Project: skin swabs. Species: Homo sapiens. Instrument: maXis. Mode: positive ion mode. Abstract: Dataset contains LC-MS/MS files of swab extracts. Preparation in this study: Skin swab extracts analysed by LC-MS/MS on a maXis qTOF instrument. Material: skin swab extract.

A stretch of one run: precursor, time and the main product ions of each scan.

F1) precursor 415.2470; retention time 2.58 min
large [above 30% of base peak]: 415.252 133.083
medium [5-30%]: 177.111 89.058 221.140 327.201
small [below 5%]: 134.088 371.234 228.116 397.245 265.155 175.096 239.156 318.794 372.229 283.168 195.118 398.203

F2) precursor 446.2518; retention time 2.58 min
large [above 30% of base peak]: 429.232 446.257
medium [5-30%]: 133.083 103.036 430.232 411.223 177.111 158.075
small [below 5%]: 118.087 333.652 443.250 199.149 207.103 177.127 221.146 323.155 312.164 382.232

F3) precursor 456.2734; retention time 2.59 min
large [above 30% of base peak]: 262.163 306.188 456.278 218.140 350.218
medium [5-30%]: 442.263 453.208 454.209 263.160 439.266 193.201 307.195 174.110 219.141 453.755 429.126 191.084 394.230

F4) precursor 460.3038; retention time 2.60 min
large [above 30% of base peak]: 460.309 415.253
medium [5-30%]: 442.263 133.084 177.109 416.252
small [below 5%]: 443.271 424.447 414.272 327.206 89.060

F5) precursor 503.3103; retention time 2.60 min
large [above 30% of base peak]: 486.286 487.297
medium [5-30%]: 204.120 336.200 248.148 292.174 160.094 468.280 380.227 456.281 458.292
small [below 5%]: 488.317

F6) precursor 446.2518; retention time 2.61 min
large [above 30% of base peak]: 429.231 446.258
medium [5-30%]: 430.234 133.084 177.110 103.039 147.069 103.075 131.069 411.220 191.088 235.119 341.175 221.135 192.097 207.119
small [below 5%]: 99.045 245.096

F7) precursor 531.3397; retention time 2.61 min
large [above 30% of base peak]: 486.288
medium [5-30%]: 204.121 248.147 487.295 336.204 292.173 380.226 160.095 458.294 469.288
small [below 5%]: 249.145 110.075 487.232 488.289 488.314 516.290

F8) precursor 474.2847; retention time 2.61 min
large [above 30% of base peak]: 474.288 429.231
medium [5-30%]: 430.237 262.166 456.284
small [below 5%]: 457.284 296.897 261.130 221.004 345.179 240.131 191.100 429.275 312.166 129.108 263.166 295.199 323.165

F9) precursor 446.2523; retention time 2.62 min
large [above 30% of base peak]: 429.231 446.258
medium [5-30%]: 430.235 103.036 133.084 177.111 235.120 89.052
small [below 5%]: 411.217 383.227 412.226 431.241

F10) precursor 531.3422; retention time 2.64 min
large [above 30% of base peak]: 486.286 248.144 516.299 336.199 487.298 278.168 292.172 383.695 489.233 523.770
medium [5-30%]: 316.141 343.188 204.118 322.184 146.077 177.198 373.029 426.267

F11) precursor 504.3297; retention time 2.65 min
large [above 30% of base peak]: 504.337
medium [5-30%]: 459.280 486.288 221.135 89.056
small [below 5%]: 133.083 460.281 461.287 501.305 292.180 126.057 336.195 443.183 183.121 487.289 293.168 134.092 177.112

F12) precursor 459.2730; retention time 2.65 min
large [above 30% of base peak]: 459.279 133.087 89.058
medium [5-30%]: 177.111 134.092 443.210 415.257 175.097 443.251 327.210 103.039 353.215 397.203 444.217 235.113 382.239 230.143 415.183

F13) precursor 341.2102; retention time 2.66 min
large [above 30% of base peak]: 325.178 158.964 191.091 229.124 177.109 197.068 133.082
medium [5-30%]: 117.053 259.185 200.125 311.939 318.826 229.154 163.060 326.173 271.032 286.985

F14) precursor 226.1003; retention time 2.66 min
large [above 30% of base peak]: 190.132 207.097 209.025

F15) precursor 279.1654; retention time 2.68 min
large [above 30% of base peak]: 279.169 120.078
medium [5-30%]: 86.092 264.239 107.089 193.926 234.130 166.081
small [below 5%]: 233.160

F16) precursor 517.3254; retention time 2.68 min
large [above 30% of base peak]: 500.303 262.165 350.218 306.191 501.305
medium [5-30%]: 394.244 218.137 263.167 174.109 500.363
small [below 5%]: 502.304 342.062 459.283

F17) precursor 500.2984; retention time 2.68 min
large [above 30% of base peak]: 262.160 306.186 500.304 350.215 218.135
medium [5-30%]: 307.191 263.162 497.230 486.295 498.240 133.083 459.295 438.262 458.290 308.216 434.012 110.067 219.145

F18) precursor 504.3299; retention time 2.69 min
large [above 30% of base peak]: 504.337
medium [5-30%]: 459.277 486.290 133.083 460.281
small [below 5%]: 177.111 501.299 415.250 459.366 265.161 89.062 352.215 222.141 206.960

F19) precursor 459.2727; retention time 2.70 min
large [above 30% of base peak]: 459.279 133.085
medium [5-30%]: 177.110 221.137 89.057 265.160 371.222 415.251
small [below 5%]: 309.184 175.096 267.170 239.148 441.256 134.087 417.263 131.067 372.226 254.125

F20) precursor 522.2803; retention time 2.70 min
large [above 30% of base peak]: 519.313 459.273 392.002 493.168 133.091 489.474 185.138 384.175 460.337 265.932 396.777
medium [5-30%]: 508.219 167.081 480.942 455.249 412.206 267.146 410.266

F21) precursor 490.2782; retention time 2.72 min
large [above 30% of base peak]: 490.283 473.257 474.260
medium [5-30%]: 103.040 133.085 475.266 221.138 177.110 89.057 131.067 235.119 473.380 148.070 117.063 487.236 265.162
small [below 5%]: 194.099 427.249

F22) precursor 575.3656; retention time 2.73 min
large [above 30% of base peak]: 530.317
medium [5-30%]: 560.334 248.145 531.319 336.199 502.319 292.178 366.212 293.174 561.389 558.307 573.256 322.181 395.957 263.139 337.256 291.160 314.156

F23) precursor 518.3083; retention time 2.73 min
large [above 30% of base peak]: 500.306 103.037 133.082 473.279 503.304 191.090 317.186 89.062 498.761 134.089 236.088 474.251 262.161 383.149 474.280 387.147 461.246 213.097

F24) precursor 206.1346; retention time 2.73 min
large [above 30% of base peak]: 188.122 193.081 171.117 188.064

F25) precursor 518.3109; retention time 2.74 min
large [above 30% of base peak]: 503.313 518.313 177.111 133.083 500.310
medium [5-30%]: 473.272 89.065 354.112 86.064 97.024 361.199 501.233 158.108 221.144 350.219 469.037 482.849 464.256

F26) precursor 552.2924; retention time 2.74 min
large [above 30% of base peak]: 549.364 208.010 526.981 504.312
medium [5-30%]: 228.129 546.259 347.065 362.802 302.131 532.321 117.075 168.095 255.117 252.157 402.977 193.123 274.117 133.080

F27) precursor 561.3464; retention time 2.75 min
large [above 30% of base peak]: 544.331 262.164 545.332 394.242
medium [5-30%]: 350.213 438.275 306.186 174.107 218.138 526.323 482.284 395.252 130.082 263.165 209.009 396.273 461.774 546.340

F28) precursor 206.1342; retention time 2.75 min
large [above 30% of base peak]: 206.137
medium [5-30%]: 188.125 148.084 170.114 126.095

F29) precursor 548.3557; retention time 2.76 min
large [above 30% of base peak]: 548.363
medium [5-30%]: 503.304
small [below 5%]: 133.084 504.308 530.309 89.057 131.068 307.190 545.340 327.192 460.315 510.026 352.232 371.218 266.173 202.083 221.137 403.190

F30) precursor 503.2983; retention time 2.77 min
large [above 30% of base peak]: 133.086 177.109 89.058 221.136
medium [5-30%]: 459.281 265.164 175.093 309.187 239.144 415.255 487.283 221.099 131.065 136.091 219.118 175.119
small [below 5%]: 371.231 283.175

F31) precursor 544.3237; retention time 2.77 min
large [above 30% of base peak]: 306.190 544.331 394.243 350.215 262.160 541.258
medium [5-30%]: 542.266 503.308 218.142 351.216 442.480 542.177 177.115 320.129 530.323 542.310 526.322 339.136

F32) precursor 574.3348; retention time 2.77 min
large [above 30% of base peak]: 336.199 248.147 292.171 204.122 424.249 160.094 337.202
medium [5-30%]: 380.233 425.250 396.258 293.178 177.082 265.265 527.529 176.121 264.172 527.615 562.284

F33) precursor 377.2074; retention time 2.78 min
large [above 30% of base peak]: 377.211
medium [5-30%]: 342.229 176.125 285.942 301.042 296.997 258.167 358.244 209.114 361.172
small [below 5%]: 338.183

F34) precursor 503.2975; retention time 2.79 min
large [above 30% of base peak]: 503.305 133.083 177.110 89.058
medium [5-30%]: 221.136 415.254 265.163 353.220 90.063
small [below 5%]: 459.282 487.285 371.227 485.278 485.311 309.194 222.140 133.126 338.214

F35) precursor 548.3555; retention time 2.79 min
large [above 30% of base peak]: 548.362
medium [5-30%]: 503.305
small [below 5%]: 133.084 177.109 530.326 459.278 531.323 504.311 221.135 505.318 265.164 532.326 135.094 115.957 117.057 284.187 530.379 207.072

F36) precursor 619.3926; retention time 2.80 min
large [above 30% of base peak]: 574.343 336.198
medium [5-30%]: 380.224 575.344 292.175 248.146 604.360 424.249 133.083 293.180 558.023 469.273 204.120 322.196 410.242 228.126 426.255 177.125

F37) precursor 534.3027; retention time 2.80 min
large [above 30% of base peak]: 534.310 517.284
medium [5-30%]: 518.283 103.039 133.086 177.115 175.092 519.288 361.825 482.285 236.122
small [below 5%]: 169.129 171.099 235.124 294.202 333.060 531.277 161.019

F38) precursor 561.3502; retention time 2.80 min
large [above 30% of base peak]: 306.184 544.344 407.197 517.291 103.037 211.114 304.160 437.937 348.199 406.227 544.394 559.237 320.166 136.077 233.057
medium [5-30%]: 418.180 493.273 522.250

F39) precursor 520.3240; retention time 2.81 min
large [above 30% of base peak]: 503.308 504.308
medium [5-30%]: 177.110 133.084 517.279 505.306 221.138 518.321 487.233 518.278 279.142 103.034 457.525 191.089
small [below 5%]: 396.217 135.088 498.494 265.160

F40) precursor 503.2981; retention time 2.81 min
large [above 30% of base peak]: 503.300 133.084 178.109 177.116 175.120
medium [5-30%]: 327.199 189.114 221.135 459.279 220.148 86.089 488.059 383.124 220.093 244.120 364.987 265.096 455.281

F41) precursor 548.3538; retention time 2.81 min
large [above 30% of base peak]: 503.314 307.193 466.754 504.300 265.168 517.990 546.607 102.055 207.146 228.129 351.231 530.303 466.249 279.072 463.111 546.315 427.258 432.125

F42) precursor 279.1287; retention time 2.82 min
large [above 30% of base peak]: 279.129 165.052 115.085
medium [5-30%]: 120.081 233.138 117.129 220.933 165.214 222.100

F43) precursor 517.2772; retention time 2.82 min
large [above 30% of base peak]: 503.302 133.080 177.109 89.059 279.139
medium [5-30%]: 175.062 265.897 471.278 87.041 265.095 484.226 135.098 103.036 453.231 472.295 125.059 165.054 236.118

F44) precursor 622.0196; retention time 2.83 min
large [above 30% of base peak]: 622.027
medium [5-30%]: 574.331 274.940 604.352 540.005 558.017 337.218 205.926 269.999 576.337 254.927 285.951 316.931 228.965 477.987 485.041 189.053
small [below 5%]: 188.117

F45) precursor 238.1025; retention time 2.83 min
large [above 30% of base peak]: 192.100 238.106 120.080 166.085
medium [5-30%]: 193.101 220.096

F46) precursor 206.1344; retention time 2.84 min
large [above 30% of base peak]: 170.116 136.944
medium [5-30%]: 100.892 170.168

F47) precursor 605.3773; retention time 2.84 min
large [above 30% of base peak]: 588.363 262.162 589.359 306.187
medium [5-30%]: 394.246 350.216 438.266 218.136 439.273 351.222 395.238 590.368 482.295 307.189 298.991 571.344 365.246 174.112

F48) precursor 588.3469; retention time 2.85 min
large [above 30% of base peak]: 394.240 350.212 306.185 262.158 218.138 438.271 351.218
medium [5-30%]: 307.188 585.285 586.294 482.309 541.500 547.347 133.089 263.165 218.165 174.110 165.119

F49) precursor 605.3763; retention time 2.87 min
large [above 30% of base peak]: 588.358 394.244 262.165 438.267
medium [5-30%]: 350.217 218.136 589.365 306.179 590.363 462.973 266.843 351.222 288.170 136.881 395.244 187.003 263.164 392.251

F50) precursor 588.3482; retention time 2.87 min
large [above 30% of base peak]: 306.190 394.241 585.292 588.357 438.276 585.369 547.339 350.220
medium [5-30%]: 262.167 536.043 586.299 548.279 185.125 562.231 394.156 353.218 235.137 264.175

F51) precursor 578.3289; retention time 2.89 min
large [above 30% of base peak]: 578.333 103.036
medium [5-30%]: 561.314 177.109 531.315 562.308 576.367 147.063 425.183
small [below 5%]: 442.971 101.054 575.334 451.182 235.112 165.067 133.066 89.060 297.188

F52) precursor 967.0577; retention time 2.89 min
large [above 30% of base peak]: 922.011
medium [5-30%]: 789.978 923.014 565.967 677.977
small [below 5%]: 417.141 868.240 921.914

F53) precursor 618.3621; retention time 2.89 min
large [above 30% of base peak]: 618.361 602.334 225.929 336.197
medium [5-30%]: 203.145 468.282 292.175 134.067 276.928 294.185 540.179 120.086 609.665 97.089 516.159 241.070 389.161 415.989

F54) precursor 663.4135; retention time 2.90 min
large [above 30% of base peak]: 618.366 531.802 661.749 644.329 427.296 251.147 622.027 619.371 520.895 433.984 646.343 255.971 661.410 648.385 248.156 380.232 398.126
medium [5-30%]: 618.433

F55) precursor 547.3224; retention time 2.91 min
large [above 30% of base peak]: 120.079 509.494 205.121 273.190 292.172 538.997 420.248 447.498 129.099 295.218 335.136 545.308 263.095 381.209 207.062 330.169 250.160 282.823

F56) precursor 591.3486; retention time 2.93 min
large [above 30% of base peak]: 133.084 177.110
medium [5-30%]: 221.138 309.186 89.057 265.162 547.336 90.061 503.308 371.230 327.208 397.239 441.264 221.178 564.558 353.212 226.158 103.037

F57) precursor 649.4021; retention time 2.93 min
large [above 30% of base peak]: 632.382 394.241 438.267 262.163 633.387 306.190
medium [5-30%]: 350.215 482.293 395.240 634.389 351.208 526.320 439.270 631.346 527.326 400.132 647.319 554.267

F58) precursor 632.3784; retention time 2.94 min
large [above 30% of base peak]: 306.190 632.376 630.316 438.276 350.223 394.249 629.308 591.363 629.344
medium [5-30%]: 618.374 133.087 602.316 590.415 265.186 395.247 277.155 274.137 497.145

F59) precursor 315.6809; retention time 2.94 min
large [above 30% of base peak]: 89.057 307.166
medium [5-30%]: 177.113 306.197 220.138 221.134 166.092 196.084 134.087 90.061 161.059 210.110 283.177 133.081 249.112 272.884 205.152 175.061

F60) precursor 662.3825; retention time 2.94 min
large [above 30% of base peak]: 292.175 468.280 424.250 380.222 336.198 628.362 346.766 632.303 633.070 220.159 350.211 332.163 426.998 372.148 622.056
medium [5-30%]: 618.371 607.794 185.094

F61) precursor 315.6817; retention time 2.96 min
large [above 30% of base peak]: 89.061 133.090
medium [5-30%]: 189.125 149.052 210.114 310.027 306.182 275.124 307.675 297.195 303.134 161.055 177.105 298.176 129.069 151.095 281.139 262.174

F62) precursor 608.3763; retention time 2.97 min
large [above 30% of base peak]: 608.383 591.361
medium [5-30%]: 605.336 103.036 133.086 177.105 606.334 89.057 593.348
small [below 5%]: 592.358 280.140 161.120 501.823 235.116 439.284 433.104 239.121 601.255

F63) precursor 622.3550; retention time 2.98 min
large [above 30% of base peak]: 622.362
medium [5-30%]: 605.341 133.084 103.036 89.058 575.335 175.098 177.113 558.015 121.083
small [below 5%]: 540.013 603.098 606.339 263.146 499.262 379.141 517.968 189.114

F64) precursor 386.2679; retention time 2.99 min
large [above 30% of base peak]: 369.248 370.247
medium [5-30%]: 364.707 177.108 367.272 384.754 243.153 131.067 191.128 133.084 145.083 219.158 293.134 147.102 134.088 300.114 351.255 369.183

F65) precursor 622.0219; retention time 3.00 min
large [above 30% of base peak]: 622.029
medium [5-30%]: 103.039 605.338 169.085 329.968 539.996 450.229 201.127 351.954 269.940 503.925 119.070 227.920
small [below 5%]: 250.069 268.927 279.138 505.298 167.102

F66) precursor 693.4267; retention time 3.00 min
large [above 30% of base peak]: 676.409 306.189 677.408 438.269 526.318 350.213 482.284 394.242 262.159
medium [5-30%]: 439.265 440.271 678.406 351.214 570.347 131.087 218.140 375.123 194.115

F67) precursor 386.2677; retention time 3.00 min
large [above 30% of base peak]: 369.245 147.102
medium [5-30%]: 267.180 81.044 384.193 365.203 161.115 177.108 380.228 191.087 205.152 370.251 324.951 301.215 337.201 133.085 368.959 326.997

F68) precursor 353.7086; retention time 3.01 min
large [above 30% of base peak]: 142.086 133.080 182.114 155.101 186.115 176.134 220.150 336.196 89.057 337.206 107.071 235.140 144.101 261.040 314.073 293.173 307.216 336.318

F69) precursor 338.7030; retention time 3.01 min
large [above 30% of base peak]: 329.184
medium [5-30%]: 89.057 177.109 253.144 306.190 144.075 202.087 156.105 249.144 195.120 307.172 102.066 254.142 320.285 210.112 257.177 245.064 210.095

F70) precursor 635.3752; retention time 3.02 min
large [above 30% of base peak]: 635.380
medium [5-30%]: 133.084 177.109 89.056 175.095 539.765
small [below 5%]: 569.238 103.036 310.185 397.228 530.323 371.224 237.129 107.047 99.045 90.060 426.267 133.125

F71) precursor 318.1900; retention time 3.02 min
large [above 30% of base peak]: 133.085 177.111 89.057
medium [5-30%]: 155.096 265.162 221.142 164.101 212.015 203.017 239.145 123.077 193.052 284.844 124.079 274.976 294.009 314.938 214.944

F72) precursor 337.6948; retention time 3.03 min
large [above 30% of base peak]: 133.082 177.107 166.089 315.154 189.111 336.155 319.254 101.057 90.061 183.079 265.167 175.095 188.097 329.183 284.137 242.134 232.128 193.121

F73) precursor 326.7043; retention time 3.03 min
large [above 30% of base peak]: 133.085 89.058 221.169
medium [5-30%]: 254.079 325.170 285.280 217.118 304.091 118.085 155.092 199.124 318.689 325.138 237.103 175.109 239.151 319.693 267.266

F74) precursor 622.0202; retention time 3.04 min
large [above 30% of base peak]: 622.025
medium [5-30%]: 602.362 320.203 287.946 544.294 311.949 276.174 540.003 364.226 496.309 498.299 225.918 337.145
small [below 5%]: 285.941 602.404 415.965 337.191 247.917
